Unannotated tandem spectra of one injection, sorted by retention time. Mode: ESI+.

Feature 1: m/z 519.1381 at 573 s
BEGIN PEAKS
• 149.0443=94
• 167.0554=428
• 225.0426=145
• 239.0951=119
• 281.0509=127
• 299.0605=999
• 300.0612=252
• 301.0576=99
• 344.9765=255
• 359.0282=117
END PEAKS

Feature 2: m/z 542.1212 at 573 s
BEGIN PEAKS
• 167.0551=30
• 299.0590=21
• 300.0598=46
• 301.0612=58
• 302.0611=46
• 303.0591=24
• 346.9715=13
• 347.9791=14
• 418.0378=17
• 542.1208=999
END PEAKS

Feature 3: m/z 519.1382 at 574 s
BEGIN PEAKS
• 149.0449=106
• 167.0555=479
• 225.0442=157
• 239.0965=128
• 281.0518=117
• 283.0314=107
• 299.0626=999
• 300.0619=244
• 301.0619=126
• 344.9762=206
END PEAKS

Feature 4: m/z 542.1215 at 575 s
BEGIN PEAKS
• 167.0526=46
• 168.0573=20
• 169.0532=20
• 299.0630=25
• 300.0619=41
• 301.0580=82
• 302.0594=44
• 303.0546=26
• 347.9755=20
• 542.1192=999
END PEAKS

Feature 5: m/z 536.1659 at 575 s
BEGIN PEAKS
• 149.0449=117
• 167.0553=436
• 239.0943=119
• 281.0512=125
• 299.0618=999
• 300.0630=263
• 301.0592=134
• 344.9767=198
• 359.0284=103
• 415.0371=123
END PEAKS

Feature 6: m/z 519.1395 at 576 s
BEGIN PEAKS
• 149.0452=97
• 167.0549=563
• 168.0551=72
• 225.0405=130
• 239.0944=113
• 281.0508=101
• 299.0615=999
• 300.0632=159
• 301.0590=117
• 344.9767=260
END PEAKS

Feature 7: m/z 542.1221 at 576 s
BEGIN PEAKS
• 167.0557=29
• 169.0522=30
• 299.0637=38
• 300.0610=41
• 301.0593=74
• 302.0592=45
• 303.0589=21
• 346.9754=16
• 347.9793=14
• 542.1214=999
END PEAKS

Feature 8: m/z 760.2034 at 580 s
BEGIN PEAKS
• 184.0724=344
• 223.0629=521
• 225.0401=275
• 285.0100=301
• 299.0612=999
• 300.0611=267
• 355.0697=918
• 356.0704=360
• 359.0289=432
• 371.1008=252
END PEAKS

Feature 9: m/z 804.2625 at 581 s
BEGIN PEAKS
• 167.0557=356
• 225.0463=334
• 239.0942=999
• 240.0942=249
• 299.0584=240
• 355.0605=157
• 359.0290=337
• 418.9960=149
• 475.0040=198
• 493.0115=147
END PEAKS

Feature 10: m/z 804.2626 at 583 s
BEGIN PEAKS
• 149.0426=326
• 167.0553=410
• 239.0946=999
• 240.0893=168
• 299.0618=307
• 355.0642=427
• 356.0685=181
• 359.0286=209
• 429.0845=168
• 475.0081=225
END PEAKS

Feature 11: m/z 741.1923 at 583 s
BEGIN PEAKS
• 149.0449=261
• 167.0547=994
• 225.0433=519
• 239.0952=999
• 285.0098=245
• 299.0608=904
• 300.0605=256
• 355.0715=445
• 359.0299=779
• 360.0279=224
END PEAKS

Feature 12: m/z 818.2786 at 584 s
BEGIN PEAKS
• 167.0573=410
• 237.0801=803
• 238.0830=269
• 239.0902=302
• 299.0605=799
• 355.0685=999
• 357.0692=282
• 371.0975=358
• 467.1035=305
• 541.1225=282
END PEAKS

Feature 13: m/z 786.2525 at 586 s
BEGIN PEAKS
• 167.0564=188
• 184.0721=159
• 223.0630=215
• 225.0447=193
• 237.0783=957
• 285.0092=325
• 299.0604=825
• 355.0681=999
• 359.0291=784
• 429.0926=277
END PEAKS

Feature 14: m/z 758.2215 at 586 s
BEGIN PEAKS
• 167.0553=393
• 225.0429=301
• 239.0945=454
• 299.0612=999
• 300.0619=261
• 355.0693=328
• 359.0277=611
• 360.0291=179
• 415.0367=268
• 429.0883=209
END PEAKS

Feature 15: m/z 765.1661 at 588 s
BEGIN PEAKS
• 167.0558=439
• 239.0937=308
• 299.0608=505
• 300.0612=497
• 301.0598=613
• 302.0596=331
• 356.0705=265
• 361.0256=456
• 763.1747=782
• 765.1702=999
END PEAKS

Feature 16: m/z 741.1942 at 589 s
BEGIN PEAKS
• 167.0561=477
• 225.0425=362
• 239.0940=493
• 281.0499=129
• 299.0606=999
• 300.0623=252
• 344.9761=137
• 359.0266=480
• 360.0278=143
• 415.0337=173
END PEAKS

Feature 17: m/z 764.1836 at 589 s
BEGIN PEAKS
• 167.0546=746
• 225.0425=440
• 239.0946=668
• 299.0602=974
• 300.0618=654
• 301.0592=999
• 359.0264=423
• 360.0280=449
• 361.0248=642
• 764.1761=513
END PEAKS

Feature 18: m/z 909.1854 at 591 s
BEGIN PEAKS
• 149.0454=318
• 167.0557=999
• 237.0835=268
• 239.0929=768
• 299.0630=597
• 418.9895=282
• 595.9319=293
• 608.9878=715
• 609.9937=274
• 801.1218=354
END PEAKS

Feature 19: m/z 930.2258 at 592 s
BEGIN PEAKS
• 299.0616=143
• 355.0691=280
• 356.0698=241
• 357.0682=278
• 358.0678=112
• 359.0285=138
• 361.0259=114
• 371.0993=108
• 431.0859=104
• 930.2240=999
END PEAKS

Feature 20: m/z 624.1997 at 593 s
BEGIN PEAKS
• 475.9863=58
• 477.9930=52
• 540.0100=149
• 558.0271=45
• 622.0306=999
END PEAKS

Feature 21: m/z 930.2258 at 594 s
BEGIN PEAKS
• 299.0627=213
• 301.0607=149
• 355.0697=459
• 356.0720=285
• 357.0685=325
• 358.0688=150
• 359.0302=205
• 360.0281=144
• 361.0266=189
• 930.2258=999
END PEAKS

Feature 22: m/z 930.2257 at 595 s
BEGIN PEAKS
• 167.0559=245
• 239.0931=206
• 299.0592=174
• 301.0579=213
• 355.0683=253
• 356.0713=306
• 357.0695=356
• 359.0298=148
• 372.1004=170
• 930.2245=999
END PEAKS

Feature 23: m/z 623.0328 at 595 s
BEGIN PEAKS
• 351.9575=141
• 393.9747=176
• 413.9765=276
• 415.9705=162
• 455.9882=217
• 475.9877=150
• 477.9886=275
• 540.0058=999
• 558.0125=266
• 623.0298=841
END PEAKS

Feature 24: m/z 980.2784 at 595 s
BEGIN PEAKS
• 167.0552=284
• 225.0427=314
• 239.0956=879
• 299.0625=999
• 300.0631=259
• 355.0706=806
• 356.0705=250
• 359.0257=564
• 415.0347=268
• 429.0904=502
END PEAKS

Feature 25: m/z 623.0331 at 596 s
BEGIN PEAKS
• 247.9313=124
• 331.9606=117
• 349.9666=144
• 393.9701=234
• 415.9634=146
• 455.9896=192
• 477.9900=458
• 540.0032=893
• 558.0116=192
• 623.0339=999
END PEAKS

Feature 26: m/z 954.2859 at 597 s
BEGIN PEAKS
• 149.0400=148
• 167.0539=769
• 239.0939=999
• 240.0947=146
• 299.0622=468
• 355.0703=218
• 418.9953=219
• 493.0167=155
• 541.1224=194
• 543.1141=162
END PEAKS

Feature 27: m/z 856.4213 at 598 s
BEGIN PEAKS
• 372.8838=990
• 373.8839=212
• 390.8946=609
• 396.9221=748
• 397.9218=291
• 414.9303=999
• 415.9291=298
• 438.9677=569
• 456.9758=574
• 457.9749=221
END PEAKS

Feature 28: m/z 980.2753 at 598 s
BEGIN PEAKS
• 167.0547=401
• 225.0435=440
• 239.0963=777
• 299.0645=967
• 355.0698=999
• 356.0692=300
• 359.0316=860
• 415.0394=293
• 429.0910=695
• 430.0918=303
END PEAKS

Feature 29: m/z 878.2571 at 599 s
BEGIN PEAKS
• 167.0555=972
• 239.0959=999
• 240.0941=273
• 299.0603=677
• 355.0665=233
• 415.0440=388
• 474.9986=253
• 478.9596=299
• 549.0234=470
• 637.1000=346
END PEAKS

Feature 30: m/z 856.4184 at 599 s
BEGIN PEAKS
• 167.0519=209
• 239.0963=252
• 372.8825=999
• 373.8849=189
• 390.8928=567
• 396.9210=555
• 414.9338=583
• 415.9340=354
• 438.9669=255
• 456.9819=292
END PEAKS

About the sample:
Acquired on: maXis
Sample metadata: method: C18 reversed phase LC, maXis Q-TOF, ESI positive; run type: blank
Study: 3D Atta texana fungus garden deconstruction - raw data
